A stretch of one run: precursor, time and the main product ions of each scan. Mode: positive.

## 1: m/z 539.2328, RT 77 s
tall (30-100%): [539.2316]
medium (10-30%): [301.1255]
short (0-10%): [295.1474 / 323.1457 / 309.1686 / 337.1031 / 120.0790 / 521.2162 / 126.0894 / 376.1667]

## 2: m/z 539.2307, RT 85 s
tall (30-100%): [539.2307]
short (0-10%): [301.1296 / 295.1558 / 295.1193 / 267.1220 / 421.1688 / 296.1180 / 479.2154 / 175.1129 / 537.1822 / 337.1003 / 261.0980 / 359.1683 / 369.1575 / 521.2200]

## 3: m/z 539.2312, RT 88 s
tall (30-100%): [539.2313]
medium (10-30%): [295.1482]
short (0-10%): [136.0757 / 283.1338 / 299.0600 / 521.2194 / 337.1059 / 97.0299 / 218.1190]

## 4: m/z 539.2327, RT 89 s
tall (30-100%): [539.2310]
medium (10-30%): [479.2147]
short (0-10%): [295.1538 / 521.2262 / 301.1240 / 267.1245 / 337.1042 / 395.2007 / 295.1092 / 116.0715 / 223.1119 / 283.1136 / 419.1928 / 325.1360 / 483.1632 / 318.0482 / 201.0759 / 309.1657]

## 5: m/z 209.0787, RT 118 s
tall (30-100%): [162.0546 / 144.0447]
medium (10-30%): [116.0498 / 134.0596 / 148.0396 / 163.0574]
short (0-10%): [145.0468 / 149.0584 / 105.0711 / 117.0474 / 97.0660 / 151.1111 / 106.0674 / 107.0514 / 107.0667]

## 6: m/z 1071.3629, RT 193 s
tall (30-100%): [277.0924 / 235.0815]
medium (10-30%): [145.0482 / 278.0949 / 255.0856 / 309.1186 / 221.1004]
short (0-10%): [199.0588 / 181.0485 / 163.0617 / 147.0667 / 217.0687 / 103.0389 / 85.0266 / 405.0795 / 143.0715 / 129.0541 / 273.0948]

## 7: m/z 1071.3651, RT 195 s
tall (30-100%): [277.0927 / 235.0814]
medium (10-30%): [145.0490 / 147.0661 / 181.0505 / 221.1035 / 278.0964 / 309.1187 / 199.0595 / 255.0862 / 327.1205]
short (0-10%): [127.0404 / 163.0590 / 217.0696 / 157.0493 / 345.1139 / 143.0707 / 387.1236]

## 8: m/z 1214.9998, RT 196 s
tall (30-100%): [143.0704 / 221.1027 / 203.0917 / 383.1558]
medium (10-30%): [279.1447 / 441.1978 / 185.0808 / 113.0590 / 222.1063 / 145.0511]
short (0-10%): [97.0283 / 442.2026 / 204.0955 / 325.1116 / 173.0832 / 144.0758 / 545.2042 / 155.0685]

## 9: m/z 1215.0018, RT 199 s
tall (30-100%): [143.0704 / 221.1027 / 203.0916]
medium (10-30%): [383.1540 / 185.0815 / 279.1451 / 441.1945 / 145.0505]
short (0-10%): [545.2117 / 243.1235 / 325.1141 / 384.1591 / 204.0958 / 222.1044 / 173.0804 / 603.2491 / 155.0698 / 113.0611]

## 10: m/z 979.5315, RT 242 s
tall (30-100%): [979.5313]
short (0-10%): [133.0853 / 177.1119 / 243.1219 / 959.5583 / 155.0693 / 975.5767 / 958.5571 / 288.1550]

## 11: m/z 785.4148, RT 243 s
tall (30-100%): [785.4152]
short (0-10%): [180.1025 / 133.0857 / 155.0698]

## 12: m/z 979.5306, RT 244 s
tall (30-100%): [979.5300]
short (0-10%): [133.0859 / 177.1126 / 287.1482 / 89.0605 / 243.1218 / 155.0693 / 419.2221 / 975.5858 / 331.1726 / 958.5560 / 977.3774 / 180.0997]

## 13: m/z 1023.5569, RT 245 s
tall (30-100%): [1023.5569]
short (0-10%): [133.0848 / 177.1125 / 331.1764 / 89.0597 / 287.1470 / 1002.5823 / 1003.5790 / 1020.6049 / 288.1518 / 155.0715 / 243.1242]

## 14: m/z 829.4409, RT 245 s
tall (30-100%): [829.4415]
short (0-10%): [133.0844 / 180.1026 / 89.0595 / 272.1320 / 155.0704 / 510.2845 / 177.1111 / 305.1872]

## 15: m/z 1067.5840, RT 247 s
tall (30-100%): [1067.5837]
short (0-10%): [133.0863 / 287.1504 / 177.1111 / 89.0595 / 1046.6001 / 1063.6279 / 331.1778 / 288.1523]

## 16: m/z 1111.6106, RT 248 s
tall (30-100%): [1111.6102]
short (0-10%): [133.0856 / 177.1128 / 1090.6301 / 89.0601 / 1108.6606 / 1107.6514 / 287.1494 / 331.1776 / 332.1815 / 1091.6335 / 375.2030]

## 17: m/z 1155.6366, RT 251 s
tall (30-100%): [1155.6366]
short (0-10%): [133.0864 / 177.1120 / 89.0596 / 1152.6858 / 287.1481 / 375.2044 / 155.0700 / 1134.6514 / 243.1237 / 331.1733 / 419.2300 / 1151.6813]

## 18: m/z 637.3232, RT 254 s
tall (30-100%): [344.1736 / 637.3233 / 343.1660]
medium (10-30%): [345.1768 / 469.2575 / 512.2398]
short (0-10%): [633.8409 / 470.2626 / 634.3417 / 133.0857 / 513.2427 / 89.0596 / 346.1797 / 468.2502]

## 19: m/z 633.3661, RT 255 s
tall (30-100%): [344.1737 / 343.1657]
medium (10-30%): [133.0859 / 469.2571 / 89.0597 / 512.2394 / 630.3301]
short (0-10%): [177.1123 / 345.1759 / 630.8307 / 87.0436 / 631.3345 / 155.0701 / 111.0441 / 437.2360 / 470.2628 / 137.0596 / 287.1483]

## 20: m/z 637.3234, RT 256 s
tall (30-100%): [344.1734 / 637.3228 / 343.1660]
medium (10-30%): [345.1771 / 469.2576 / 512.2382]
short (0-10%): [470.2609 / 133.0857 / 89.0595 / 633.8387 / 513.2429 / 634.3425 / 468.2491 / 346.1794]

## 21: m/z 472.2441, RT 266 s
tall (30-100%): [180.1020]
medium (10-30%): [347.1607 / 303.1705 / 181.1055]
short (0-10%): [168.0657 / 348.1640 / 124.0750 / 168.1018 / 304.1741 / 345.1446]

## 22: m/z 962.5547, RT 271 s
tall (30-100%): [481.2794 / 375.2527 / 445.2586 / 315.2318 / 387.2161 / 427.2483 / 369.2068]
medium (10-30%): [482.2826 / 385.2370 / 403.2483 / 463.2695 / 357.2426 / 405.2271 / 446.2623 / 327.1957 / 376.2571 / 409.2361 / 339.2318]

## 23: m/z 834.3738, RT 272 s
tall (30-100%): [180.1018]
medium (10-30%): [530.1958 / 181.1050 / 305.1861]
short (0-10%): [531.1979 / 306.1891 / 532.1962 / 430.3318]

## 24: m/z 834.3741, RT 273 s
tall (30-100%): [180.1019]
medium (10-30%): [530.1958 / 181.1051 / 305.1864]
short (0-10%): [531.1987 / 306.1889]

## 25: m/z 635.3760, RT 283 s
tall (30-100%): [468.2491 / 593.3331 / 329.1833 / 344.1736]
medium (10-30%): [469.2537 / 330.1856 / 594.3363 / 343.1647]
short (0-10%): [301.1541 / 466.2318 / 180.1021 / 345.1749 / 289.1562 / 467.2373 / 126.0899 / 633.3285 / 168.1006 / 470.2641]

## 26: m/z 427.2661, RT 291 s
tall (30-100%): [427.2658]
medium (10-30%): [168.1007 / 180.1014 / 97.0630 / 123.0800]
short (0-10%): [81.0711 / 147.1168 / 109.1025 / 137.0583 / 175.1141 / 133.1006 / 145.1000 / 129.0704 / 143.0839 / 425.2469 / 126.0920 / 163.0734 / 179.1042]

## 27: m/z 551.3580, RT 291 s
tall (30-100%): [426.2749 / 301.1905 / 300.1827 / 551.3578 / 299.1754 / 427.2777]
medium (10-30%): [549.3425 / 302.1940 / 425.2655]
short (0-10%): [424.2587 / 428.2805 / 126.0907 / 180.1013 / 166.0864]

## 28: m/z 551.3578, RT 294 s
tall (30-100%): [426.2748 / 301.1903 / 551.3583 / 300.1829]
medium (10-30%): [427.2764 / 299.1761 / 549.3468 / 302.1953]
short (0-10%): [425.2673 / 180.1014 / 424.2625 / 126.0911 / 428.2816 / 133.0851 / 261.1118 / 168.1010 / 311.1468 / 177.0524]

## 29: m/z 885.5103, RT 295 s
tall (30-100%): [885.5101]
medium (10-30%): [468.2501 / 593.3307 / 760.4215 / 883.4993 / 343.1634 / 595.3431 / 761.4349]
short (0-10%): [180.1019 / 591.3190 / 469.2507 / 594.3423 / 592.3267 / 344.1646 / 456.2450 / 882.4844 / 581.3326 / 293.1837]

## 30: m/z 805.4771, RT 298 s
tall (30-100%): [513.3033 / 180.1004 / 305.1838 / 514.3067]
medium (10-30%): [209.1267 / 388.2200 / 501.3023 / 148.1106 / 306.1856]
short (0-10%): [181.1032 / 502.3044 / 293.1832 / 133.0843 / 515.3057 / 389.2246 / 802.4368 / 165.1369 / 803.4281]

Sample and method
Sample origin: Homo sapiens
Instrument: maXis
Preparation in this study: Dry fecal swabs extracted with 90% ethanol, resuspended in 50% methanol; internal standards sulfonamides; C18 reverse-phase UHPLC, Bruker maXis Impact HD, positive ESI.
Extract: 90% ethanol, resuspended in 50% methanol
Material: feces (swab extract)
Method: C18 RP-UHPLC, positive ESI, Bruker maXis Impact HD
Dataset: feeding study
